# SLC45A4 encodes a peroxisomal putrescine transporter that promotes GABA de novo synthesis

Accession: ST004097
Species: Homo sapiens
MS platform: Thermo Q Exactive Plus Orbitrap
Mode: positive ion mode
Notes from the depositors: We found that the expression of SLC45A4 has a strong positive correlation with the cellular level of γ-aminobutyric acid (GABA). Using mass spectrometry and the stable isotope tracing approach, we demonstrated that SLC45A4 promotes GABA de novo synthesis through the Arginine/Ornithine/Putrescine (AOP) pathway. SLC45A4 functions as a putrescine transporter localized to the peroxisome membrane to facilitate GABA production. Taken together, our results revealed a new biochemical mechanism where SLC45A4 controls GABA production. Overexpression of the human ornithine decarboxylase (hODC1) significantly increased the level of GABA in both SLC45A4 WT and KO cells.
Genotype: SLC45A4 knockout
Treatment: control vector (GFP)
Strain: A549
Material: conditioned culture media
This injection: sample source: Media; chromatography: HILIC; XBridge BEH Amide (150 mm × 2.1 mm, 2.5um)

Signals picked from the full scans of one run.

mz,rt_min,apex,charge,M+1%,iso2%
786.518,1.22,6.2e4,-,-,-
698.468,1.22,5.4e4,-,-,-
468.390,1.22,5.4e4,-,-,-
569.937,1.22,5.3e4,-,-,-
854.576,1.22,5.3e4,-,-,-
496.348,1.22,5.0e4,-,-,-
141.127,1.22,3.9e4,-,-,-
654.443,1.22,3.9e4,-,-,-
460.270,1.23,8.1e4,-,-,-
424.363,1.23,4.6e4,-,-,-
210.041,1.23,4.0e4,-,-,-
95.025,1.23,3.8e4,-,-,-
205.143,1.23,3.8e4,-,-,-
490.329,1.24,7.1e4,-,-,-
200.237,1.24,3.7e4,-,-,-
316.321,1.24,9.7e4,-,-,-
884.594,1.24,6.6e4,-,-,-
512.343,1.24,6.6e4,-,-,-
830.546,1.24,6.3e4,-,-,-
429.302,1.24,6.1e4,-,-,-
742.495,1.24,6.0e4,-,-,-
451.816,1.24,5.6e4,-,-,-
834.577,1.24,5.5e4,-,-,-
115.076,1.24,4.4e4,-,-,-
89.116,1.24,4.1e4,-,-,-
341.252,1.24,4.0e4,-,-,-
228.196,1.25,1.5e5,-,-,-
688.573,1.25,6.6e4,-,-,-
534.357,1.25,4.8e4,-,-,-
284.331,1.25,4.5e4,-,-,-
138.055,1.26,4.5e4,-,-,-
874.573,1.26,4.2e4,-,-,-
214.180,1.26,4.0e4,-,-,-
218.034,1.26,3.8e4,-,-,-
153.103,1.27,4.5e4,-,-,-
129.018,1.27,4.2e4,-,-,-
224.149,1.28,4.1e4,-,-,-
238.165,1.28,3.9e4,-,-,-
406.280,1.29,7.7e4,-,-,-
645.430,1.29,7.4e4,2,53,-
760.585,1.29,6.0e4,-,-,-
703.471,1.29,5.4e4,-,-,-
392.265,1.29,4.6e4,-,-,-
747.497,1.29,4.2e4,-,-,-
187.058,1.29,4.0e4,-,-,-
341.316,1.29,3.8e4,-,-,-
192.138,1.29,3.7e4,-,-,-
667.443,1.29,8.5e4,2,64,-
623.416,1.29,5.5e4,-,-,-
293.196,1.29,4.4e4,-,-,-
158.097,1.29,4.0e4,-,-,-
209.173,1.30,4.7e4,-,-,-
203.092,1.30,4.1e4,-,-,-
202.144,1.30,3.8e4,-,-,-
274.274,1.30,1.8e5,-,-,-
609.401,1.30,1.5e5,2,53,-
587.387,1.30,1.1e5,2,63,-
733.482,1.30,1.1e5,2,61,-
689.456,1.30,1.0e5,2,59,-
755.495,1.30,8.9e4,2,73,-
777.508,1.30,6.7e4,2,74,-
565.375,1.30,6.6e4,-,-,-
799.521,1.30,6.3e4,2,72,-
304.285,1.30,6.1e4,-,-,-
247.154,1.30,4.7e4,-,-,-
653.427,1.31,1.8e5,2,63,-
631.414,1.31,1.7e5,2,69,-
578.906,1.31,1.2e5,-,-,-
552.910,1.31,8.7e4,-,-,-
711.469,1.31,7.6e4,2,76,-
697.453,1.32,2.0e5,2,69,-
719.466,1.32,1.8e5,2,75,-
763.492,1.32,1.3e5,-,-,-
741.981,1.32,1.3e5,2,51,-
786.007,1.32,8.6e4,-,-,-
555.908,1.32,7.5e4,-,-,-
244.264,1.32,7.8e4,-,-,-
785.505,1.33,1.0e5,-,-,-
741.479,1.34,1.8e5,1,36,-
763.994,1.34,1.2e5,-,-,-
328.212,1.34,7.6e4,-,-,-
344.207,1.34,5.8e4,-,-,-
252.189,1.34,4.1e4,-,-,-
524.371,1.35,1.1e5,-,-,-
607.373,1.35,9.5e4,-,-,-
807.518,1.35,7.5e4,2,90,-
237.144,1.35,5.7e4,-,-,-
703.575,1.35,5.2e4,-,-,-
416.286,1.35,5.2e4,-,-,-
592.390,1.35,5.1e4,-,-,-
155.118,1.35,5.0e4,-,-,-
413.250,1.35,4.7e4,-,-,-
459.304,1.35,4.6e4,-,-,-
194.147,1.35,4.6e4,-,-,-
437.291,1.35,4.5e4,-,-,-
562.845,1.35,2.0e5,-,-,-
540.832,1.35,1.6e5,-,-,-
496.339,1.35,1.5e5,-,-,-
716.937,1.35,1.0e5,2,53,-
829.532,1.35,5.5e4,2,94,-
460.312,1.35,5.2e4,-,-,-
542.337,1.35,4.5e4,-,-,-
504.341,1.35,3.7e4,-,-,-
738.448,1.36,1.1e5,2,70,-
760.461,1.36,7.5e4,2,73,-
460.276,1.36,6.0e4,-,-,-
395.239,1.36,5.3e4,-,-,-
169.170,1.36,5.3e4,-,-,-
230.248,1.36,5.2e4,-,-,-
227.187,1.36,5.1e4,-,-,-
415.278,1.36,4.5e4,-,-,-
495.314,1.36,7.6e4,-,-,-
421.260,1.36,7.6e4,-,-,-
305.157,1.36,5.7e4,-,-,-
522.356,1.36,5.5e4,-,-,-
548.364,1.36,5.5e4,-,-,-
650.898,1.37,2.0e5,2,44,-
297.217,1.37,1.1e5,-,-,-
608.386,1.37,8.7e4,-,-,-
430.265,1.37,7.1e4,-,-,-
443.273,1.37,5.7e4,-,-,-
267.144,1.37,4.2e4,-,-,-
241.116,1.37,3.8e4,-,-,-
716.435,1.37,1.6e5,1,34,-
476.307,1.37,1.6e5,-,-,-
166.055,1.37,1.1e5,-,-,-
473.301,1.37,9.6e4,2,48,-
416.249,1.37,8.5e4,-,-,-
351.213,1.37,7.6e4,-,-,-
474.793,1.37,7.4e4,-,-,-
652.412,1.37,7.1e4,-,-,-
648.380,1.37,7.0e4,-,-,-
345.231,1.37,6.7e4,-,-,-
604.354,1.37,6.1e4,-,-,-
517.328,1.37,6.0e4,-,-,-
527.661,1.37,5.8e4,-,-,-
498.310,1.37,5.4e4,-,-,-
764.495,1.37,5.4e4,-,-,-
539.341,1.37,4.6e4,-,-,-
465.286,1.37,4.4e4,-,-,-
372.223,1.38,1.2e5,-,-,-
429.275,1.38,8.0e4,-,-,-
154.005,1.38,7.4e4,-,-,-
289.126,1.38,5.7e4,-,-,-
560.328,1.38,5.4e4,-,-,-
185.165,1.38,5.2e4,-,-,-
407.262,1.38,5.1e4,-,-,-
339.018,1.38,4.7e4,-,-,-
182.139,1.38,4.2e4,-,-,-
432.281,1.39,2.0e5,1,22,-
261.131,1.39,1.4e5,-,-,-
520.333,1.39,1.4e5,-,-,-
124.024,1.39,1.2e5,-,-,-
564.360,1.39,1.1e5,-,-,-
452.278,1.39,9.7e4,-,-,-
224.128,1.39,7.2e4,-,-,-
319.136,1.39,6.3e4,-,-,-
309.217,1.39,6.2e4,-,-,-
323.197,1.39,6.1e4,-,-,-
253.128,1.39,5.5e4,-,-,-
100.051,1.39,5.2e4,-,-,-
226.144,1.39,5.2e4,-,-,-
318.264,1.39,4.9e4,-,-,-
692.406,1.39,4.9e4,-,-,-
223.154,1.39,4.7e4,-,-,-
163.100,1.39,4.6e4,-,-,-
177.038,1.39,4.5e4,-,-,-
120.056,1.39,4.2e4,-,-,-
474.291,1.39,1.6e5,-,-,-
139.018,1.39,8.5e4,-,-,-
451.288,1.39,7.9e4,-,-,-
322.213,1.39,7.0e4,-,-,-
446.260,1.39,5.2e4,-,-,-
182.026,1.39,5.0e4,-,-,-
76.076,1.39,4.3e4,-,-,-
177.112,1.39,4.2e4,-,-,-
240.152,1.40,5.3e4,-,-,-
153.103,1.40,5.0e4,-,-,-
449.349,1.40,3.9e4,-,-,-
240.028,1.40,7.6e4,-,-,-
138.055,1.40,6.0e4,-,-,-
252.171,1.40,5.2e4,-,-,-
335.181,1.40,4.9e4,-,-,-
218.108,1.40,4.5e4,-,-,-
98.976,1.41,6.9e4,-,-,-
153.206,1.41,4.6e4,-,-,-
186.043,1.41,4.1e4,-,-,-
112.112,1.42,1.0e5,-,-,-
156.088,1.42,7.5e4,-,-,-
234.170,1.42,6.4e4,-,-,-
297.991,1.42,6.2e4,-,-,-
115.062,1.42,5.1e4,-,-,-
128.954,1.42,1.3e5,-,-,-
157.170,1.42,1.2e5,-,-,-
219.110,1.42,1.1e5,-,-,-
105.043,1.42,1.1e5,-,-,-
239.978,1.42,8.1e4,-,-,-
231.084,1.43,1.4e5,-,-,-
250.995,1.43,1.0e5,-,-,-
256.024,1.43,7.0e4,-,-,-
111.067,1.43,5.5e4,-,-,-
177.143,1.43,5.2e4,-,-,-
158.996,1.43,4.9e4,-,-,-
341.252,1.43,4.0e4,-,-,-
97.992,1.43,3.7e4,-,-,-
314.181,1.44,1.5e5,-,-,-
247.004,1.44,8.5e4,-,-,-
270.040,1.44,5.0e4,-,-,-
206.129,1.44,4.0e4,-,-,-
161.165,1.44,3.8e4,-,-,-
176.997,1.44,1.8e5,-,-,-
183.062,1.44,1.6e5,-,-,-
275.110,1.44,1.2e5,-,-,-
194.041,1.44,7.4e4,-,-,-
100.087,1.44,6.6e4,-,-,-
202.056,1.44,6.0e4,-,-,-
116.071,1.44,5.4e4,-,-,-
235.018,1.44,4.4e4,-,-,-
141.102,1.44,4.3e4,-,-,-
262.982,1.45,1.9e5,-,-,-
129.139,1.45,1.9e5,-,-,-
180.102,1.45,1.6e5,-,-,-
185.021,1.45,1.5e5,-,-,-
158.013,1.45,1.5e5,-,-,-
206.028,1.45,1.3e5,-,-,-
358.207,1.45,1.1e5,-,-,-
150.179,1.45,9.8e4,-,-,-
260.044,1.45,8.5e4,-,-,-
186.996,1.45,7.1e4,-,-,-
216.028,1.45,5.0e4,-,-,-
547.319,1.45,4.5e4,-,-,-
187.058,1.45,4.4e4,-,-,-
209.969,1.45,3.9e4,-,-,-
156.102,1.45,3.8e4,-,-,-
280.954,1.45,6.7e4,-,-,-
591.346,1.45,3.8e4,-,-,-
151.197,1.46,1.1e5,-,-,-
160.181,1.46,5.2e4,-,-,-
174.082,1.46,4.7e4,-,-,-
155.154,1.46,3.9e4,-,-,-
126.066,1.46,3.7e4,-,-,-
210.019,1.46,9.5e4,-,-,-
183.025,1.46,5.2e4,-,-,-
134.118,1.46,4.5e4,-,-,-
202.144,1.48,4.2e4,-,-,-
140.068,1.48,9.4e4,-,-,-
121.040,1.48,4.1e4,-,-,-
93.022,1.48,3.7e4,-,-,-
160.076,1.49,1.1e5,-,-,-
127.123,1.49,7.0e4,-,-,-
229.013,1.49,6.3e4,-,-,-
146.019,1.49,5.8e4,-,-,-
116.107,1.49,5.3e4,-,-,-
173.129,1.49,4.6e4,-,-,-
619.882,1.50,1.9e5,1,25,-
595.934,1.50,1.4e5,-,-,-
218.034,1.50,1.3e5,-,-,-
245.100,1.50,1.2e5,-,-,-
576.911,1.50,1.1e5,-,-,-
256.014,1.50,9.4e4,-,-,-
402.234,1.50,8.0e4,-,-,-
567.942,1.50,7.0e4,-,-,-
586.964,1.50,5.8e4,-,-,-
550.915,1.50,5.6e4,-,-,-
723.513,1.50,5.2e4,-,-,-
612.939,1.50,5.2e4,-,-,-
214.998,1.50,5.0e4,-,-,-
152.071,1.50,4.9e4,-,-,-
573.911,1.50,4.5e4,-,-,-
569.333,1.50,4.0e4,-,-,-
692.406,1.50,3.8e4,-,-,-
685.436,1.50,3.8e4,-,-,-
265.177,1.50,1.3e5,-,-,-
613.360,1.50,4.2e4,-,-,-
224.980,1.50,4.0e4,-,-,-
188.128,1.50,3.9e4,-,-,-
124.097,1.50,3.9e4,-,-,-
540.890,1.50,3.8e4,-,-,-
201.997,1.50,3.7e4,-,-,-
169.127,1.51,5.3e4,-,-,-
146.081,1.52,3.8e4,-,-,-
158.097,1.52,4.7e4,-,-,-
94.066,1.53,4.2e4,-,-,-
215.223,1.54,5.7e4,-,-,-
516.302,1.54,5.4e4,-,-,-
226.165,1.54,5.2e4,-,-,-
180.095,1.54,4.1e4,-,-,-
89.116,1.54,6.9e4,-,-,-
96.056,1.54,4.4e4,-,-,-
183.051,1.55,3.9e4,-,-,-
117.030,1.55,3.9e4,-,-,-
178.108,1.56,5.1e4,-,-,-
103.132,1.56,4.9e4,-,-,-
75.100,1.57,5.8e4,-,-,-
573.911,1.57,3.8e4,-,-,-
121.065,1.57,4.2e4,-,-,-
540.890,1.57,4.1e4,-,-,-
162.907,1.58,9.4e4,-,-,-
75.045,1.58,8.8e4,-,-,-
539.882,1.60,3.8e4,-,-,-
149.081,1.61,5.8e4,-,-,-
101.108,1.66,4.7e4,-,-,-
181.015,1.66,4.5e4,-,-,-
74.061,1.67,7.4e4,-,-,-
191.091,1.67,3.8e4,-,-,-
266.971,1.72,3.9e4,-,-,-
576.910,1.75,1.9e5,-,-,-
588.959,1.75,1.8e5,-,-,-
595.934,1.75,1.8e5,-,-,-
619.882,1.75,1.7e5,-,-,-
205.143,1.77,5.1e4,-,-,-
163.983,1.79,4.4e4,-,-,-
254.005,1.81,1.6e5,-,-,-
269.016,1.83,1.3e5,-,-,-
399.178,1.83,4.7e4,-,-,-
338.108,1.83,4.4e4,-,-,-
368.264,1.84,3.8e4,-,-,-
230.989,1.86,1.0e5,-,-,-
295.158,1.86,4.0e4,-,-,-
247.034,1.86,1.2e5,-,-,-
264.060,1.86,1.1e5,-,-,-
232.023,1.89,8.8e4,-,-,-
185.081,1.89,6.7e4,-,-,-
324.275,1.89,3.8e4,-,-,-
268.176,1.89,4.1e4,-,-,-
316.321,1.90,4.5e4,-,-,-
308.280,1.90,1.2e5,-,-,-
157.050,1.90,9.5e4,-,-,-
326.254,1.90,8.6e4,-,-,-
259.105,1.90,7.9e4,-,-,-
287.100,1.90,6.8e4,-,-,-
242.100,1.90,6.7e4,-,-,-
301.056,1.90,6.3e4,-,-,-
164.079,1.90,6.1e4,-,-,-
282.191,1.90,5.9e4,-,-,-
270.279,1.90,5.8e4,-,-,-
488.395,1.90,5.1e4,-,-,-
267.172,1.90,4.4e4,-,-,-
400.254,1.90,4.3e4,-,-,-
195.186,1.90,4.3e4,-,-,-
167.107,1.90,4.0e4,-,-,-
274.274,1.91,2.0e5,-,-,-
249.050,1.91,2.0e5,-,-,-
296.100,1.91,1.6e5,-,-,-
237.196,1.91,1.2e5,-,-,-
325.197,1.91,9.6e4,-,-,-
402.117,1.91,9.3e4,-,-,-
217.107,1.91,7.8e4,-,-,-
239.089,1.91,7.3e4,-,-,-
368.425,1.91,6.9e4,-,-,-
310.222,1.91,6.7e4,-,-,-
101.060,1.91,6.0e4,-,-,-
194.147,1.91,5.9e4,-,-,-
129.018,1.91,5.6e4,-,-,-
438.379,1.91,5.3e4,-,-,-
228.196,1.91,4.9e4,-,-,-
304.300,1.91,4.3e4,-,-,-
365.136,1.92,1.7e5,1,23,-
281.171,1.92,1.2e5,-,-,-
344.157,1.92,9.9e4,-,-,-
284.331,1.92,9.4e4,-,-,-
309.227,1.92,8.7e4,-,-,-
243.064,1.92,7.3e4,-,-,-
392.264,1.92,6.4e4,-,-,-
289.293,1.92,6.1e4,-,-,-
363.228,1.92,6.1e4,-,-,-
394.353,1.92,5.1e4,-,-,-
270.073,1.92,4.7e4,-,-,-
120.056,1.92,4.3e4,-,-,-
207.124,1.92,4.1e4,-,-,-
214.036,1.92,3.8e4,-,-,-
97.065,1.92,3.8e4,-,-,-
194.154,1.92,9.2e4,-,-,-
238.180,1.92,6.8e4,-,-,-
252.189,1.92,5.8e4,-,-,-
291.253,1.92,4.5e4,-,-,-
393.298,1.92,4.2e4,-,-,-
482.405,1.92,4.2e4,-,-,-
192.138,1.93,4.8e4,-,-,-
206.067,1.94,7.2e4,-,-,-
210.041,1.94,5.9e4,-,-,-
204.102,1.94,4.3e4,-,-,-
226.055,1.94,4.0e4,-,-,-
385.090,1.94,1.7e5,1,21,-
304.285,1.94,1.1e5,-,-,-
299.110,1.94,1.1e5,-,-,-
279.074,1.94,9.1e4,-,-,-
117.091,1.94,7.4e4,-,-,-
203.092,1.94,6.6e4,-,-,-
278.132,1.94,6.2e4,-,-,-
199.073,1.94,6.0e4,-,-,-
179.128,1.94,5.8e4,-,-,-
267.195,1.94,5.4e4,-,-,-
238.165,1.94,5.3e4,-,-,-
220.118,1.94,5.1e4,-,-,-
302.196,1.94,4.0e4,-,-,-
370.244,1.94,3.7e4,-,-,-
259.154,1.95,1.6e5,-,-,-
103.087,1.95,1.3e5,-,-,-
406.280,1.95,1.0e5,-,-,-
